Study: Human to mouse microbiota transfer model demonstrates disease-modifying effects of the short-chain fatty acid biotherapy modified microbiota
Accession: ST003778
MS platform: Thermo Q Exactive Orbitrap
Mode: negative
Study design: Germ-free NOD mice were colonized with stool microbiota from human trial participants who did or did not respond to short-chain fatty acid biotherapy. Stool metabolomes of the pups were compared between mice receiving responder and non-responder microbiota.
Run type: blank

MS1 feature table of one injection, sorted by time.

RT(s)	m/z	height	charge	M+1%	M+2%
1034	481.7663	4.7e4	-	-	-
1034	552.6777	4.3e4	-	-	-
1034	122.0247	4.0e4	-	-	-
1035	702.6252	5.8e4	-	-	-
1035	162.9405	4.7e4	-	-	-
1035	450.7586	4.1e4	-	-	-
1035	165.0557	4.1e4	-	-	-
1035	228.2051	3.5e4	-	-	-
1036	489.7499	5.3e4	-	-	-
1037	376.8005	1.7e5	-	-	-
1037	582.6857	7.0e4	-	-	-
1037	780.5999	5.1e4	-	-	-
1037	764.6238	4.7e4	-	-	-
1037	222.9241	4.2e4	-	-	-
1037	501.7409	3.4e4	-	-	-
1037	666.6616	3.4e4	-	-	-
1038	272.8642	7.2e4	-	-	-
1038	602.6749	5.7e4	-	-	-
1038	566.7075	5.2e4	-	-	-
1038	266.0104	3.7e4	-	-	-
1038	115.0037	3.3e4	-	-	-
1039	116.9442	8.4e4	-	-	-
1039	160.9718	5.9e4	-	-	-
1039	516.3300	5.1e4	-	-	-
1039	282.2522	4.8e4	-	-	-
1039	521.7518	4.3e4	-	-	-
1039	176.9098	4.3e4	-	-	-
1039	223.7981	4.3e4	-	-	-
1039	466.7610	4.3e4	-	-	-
1039	527.2051	3.4e4	-	-	-
1040	500.7367	6.6e4	-	-	-
1040	626.7141	6.0e4	-	-	-
1040	116.9345	4.8e4	-	-	-
1040	107.9341	4.1e4	-	-	-
1041	597.3864	4.9e4	-	-	-
1041	87.0086	3.3e4	-	-	-
1042	116.9523	9.1e4	-	-	-
1042	198.8972	3.5e4	-	-	-
1042	786.6007	3.5e4	-	-	-
1043	542.7317	1.0e5	-	-	-
1043	664.6630	7.0e4	-	-	-
1043	450.7613	4.6e4	-	-	-
1043	570.7270	4.5e4	-	-	-
1044	566.7115	4.4e4	-	-	-
1044	523.7551	4.4e4	-	-	-
1045	378.7974	6.2e4	-	-	-
1045	147.0298	4.0e4	-	-	-
1045	488.8085	3.9e4	-	-	-
1045	501.7394	3.7e4	-	-	-
1047	464.7625	1.6e5	-	-	-
1047	116.9465	8.6e4	-	-	-
1047	160.9280	6.0e4	-	-	-
1047	444.7713	5.4e4	-	-	-
1047	453.7688	4.4e4	-	-	-
1047	266.9139	3.9e4	-	-	-
1047	116.9700	3.5e4	-	-	-
1047	214.8327	3.3e4	-	-	-
1048	250.1445	3.4e4	-	-	-
1048	586.7018	4.8e4	-	-	-
1048	545.7308	3.8e4	-	-	-
1048	435.7857	3.6e4	-	-	-
1049	96.9774	1.4e5	-	-	-
1049	338.8445	9.6e4	-	-	-
1049	116.9525	3.7e4	-	-	-
1049	312.8535	3.7e4	-	-	-
1050	520.7273	3.8e4	-	-	-
1050	543.7236	3.5e4	-	-	-
1050	450.7593	3.4e4	-	-	-
1051	336.8097	8.3e4	-	-	-
1051	434.7861	7.2e4	-	-	-
1051	373.8161	6.3e4	-	-	-
1051	666.6631	3.8e4	-	-	-
1051	481.7569	3.8e4	-	-	-
1051	94.9906	3.3e4	-	-	-
1052	564.7120	1.1e5	-	-	-
1052	482.7637	1.0e5	-	-	-
1052	94.9731	4.7e4	-	-	-
1052	698.6561	3.9e4	-	-	-
1052	590.7246	3.7e4	-	-	-
1052	496.7529	3.6e4	-	-	-
1053	542.7229	8.7e4	-	-	-
1053	533.2528	7.2e4	-	-	-
1053	445.7797	5.2e4	-	-	-
1053	492.7485	4.3e4	-	-	-
1053	125.0244	4.0e4	-	-	-
1053	98.0246	3.5e4	-	-	-
1054	382.8177	1.6e5	1	16	36
1054	448.7893	1.3e5	-	-	-
1054	654.7000	5.0e4	-	-	-
1054	503.7428	4.9e4	-	-	-
1054	145.9788	4.6e4	-	-	-
1055	526.7510	8.7e4	1	39	-
1055	423.7916	5.7e4	-	-	-
1055	504.7549	5.4e4	-	-	-
1055	262.8777	4.7e4	-	-	-
1055	626.7077	4.1e4	-	-	-
1055	506.7497	3.6e4	-	-	-
1055	550.7398	3.4e4	-	-	-
1055	94.9698	3.2e4	-	-	-
1056	548.7379	1.1e5	-	-	-
1056	328.8498	5.0e4	-	-	-
1056	670.6747	4.8e4	-	-	-
1056	437.7935	3.5e4	-	-	-
1056	478.7473	3.3e4	-	-	-
1057	320.8341	1.3e5	-	-	-
1057	471.7934	5.7e4	-	-	-
1057	770.6263	3.8e4	-	-	-
1057	390.8047	3.5e4	-	-	-
1058	484.7609	7.4e4	-	-	-
1058	584.7108	4.6e4	-	-	-
1058	240.8839	3.8e4	-	-	-
1059	415.8040	5.6e4	-	-	-
1059	450.7884	4.1e4	-	-	-
1059	401.8006	3.5e4	-	-	-
1060	362.8218	6.9e4	-	-	-
1060	648.6871	6.9e4	-	-	-
1060	462.7702	5.2e4	-	-	-
1061	632.7127	5.7e4	-	-	-
1061	393.8129	5.4e4	-	-	-
1061	454.7821	4.0e4	-	-	-
1061	487.7685	4.0e4	-	-	-
1061	529.7553	3.6e4	-	-	-
1062	466.7899	1.0e5	-	-	-
1062	526.7459	8.3e4	-	-	-
1062	365.8288	8.0e4	-	-	-
1062	321.8484	5.2e4	-	-	-
1062	388.8520	5.1e4	-	-	-
1062	288.8966	4.3e4	-	-	-
1063	432.8159	1.1e5	-	-	-
1063	468.7859	8.5e4	-	-	-
1063	540.7504	4.1e4	-	-	-
1063	420.7825	4.0e4	-	-	-
1063	447.7931	4.0e4	-	-	-
1063	421.8200	3.9e4	-	-	-
1063	704.6684	3.7e4	-	-	-
1064	460.7740	4.8e4	-	-	-
1065	476.7744	4.4e4	-	-	-
1065	571.7411	3.2e4	-	-	-
1066	385.8254	8.2e4	-	-	-
1066	488.7785	6.5e4	1	51	-
1066	568.7341	4.5e4	-	-	-
1067	479.7810	4.4e4	-	-	-
1067	554.7530	3.7e4	-	-	-
1067	532.7638	1.1e5	-	-	-
1067	357.8421	9.6e4	-	-	-
1067	418.8118	6.5e4	-	-	-
1067	404.8063	6.0e4	-	-	-
1067	560.7433	4.4e4	-	-	-
1067	301.8519	4.4e4	-	-	-
1067	435.7996	4.2e4	-	-	-
1067	411.8279	3.3e4	-	-	-
1067	167.0577	3.3e4	-	-	-
1068	278.8804	1.5e5	-	-	-
1068	549.7480	3.8e4	-	-	-
1068	343.8377	3.4e4	-	-	-
1068	312.8564	3.3e4	-	-	-
1069	354.8344	5.6e4	-	-	-
1069	465.7779	4.1e4	-	-	-
1069	610.7239	4.0e4	-	-	-
1069	384.8443	3.3e4	-	-	-
1070	368.8391	5.9e4	-	-	-
1070	638.7277	5.6e4	-	-	-
1070	588.7284	4.1e4	-	-	-
1070	507.7637	3.6e4	-	-	-
1070	94.9917	3.2e4	-	-	-
1071	438.8082	6.4e4	-	-	-
1071	427.8126	6.2e4	-	-	-
1071	115.0037	3.5e4	-	-	-
1071	613.7280	3.3e4	-	-	-
1072	304.8594	1.4e5	-	-	-
1072	510.7721	8.7e4	-	-	-
1072	322.8713	7.4e4	-	-	-
1072	360.8505	5.0e4	-	-	-
1072	101.9808	5.0e4	-	-	-
1072	126.9050	4.9e4	-	-	-
1073	444.7992	9.0e4	-	-	-
1073	446.7939	7.2e4	-	-	-
1073	407.8160	6.7e4	-	-	-
1073	531.2548	6.3e4	-	-	-
1073	378.8305	6.1e4	-	-	-
1073	616.7376	5.8e4	-	-	-
1073	449.8023	4.6e4	-	-	-
1073	477.7852	3.9e4	-	-	-
1073	572.7529	3.8e4	-	-	-
1074	366.8440	1.6e5	-	-	-
1074	313.8612	7.6e4	-	-	-
1074	463.8064	4.8e4	-	-	-
1074	457.7913	4.4e4	-	-	-
1074	478.7844	3.9e4	-	-	-
1074	232.9248	3.9e4	-	-	-
1074	574.7498	3.9e4	-	-	-
1075	402.8377	7.5e4	-	-	-
1075	374.8307	5.3e4	-	-	-
1075	460.8002	4.7e4	-	-	-
1075	499.7766	3.9e4	-	-	-
1075	521.7684	3.8e4	-	-	-
1075	634.7179	3.7e4	-	-	-
1075	508.8041	3.6e4	-	-	-
1076	263.8877	6.3e4	-	-	-
1076	375.8268	3.8e4	-	-	-
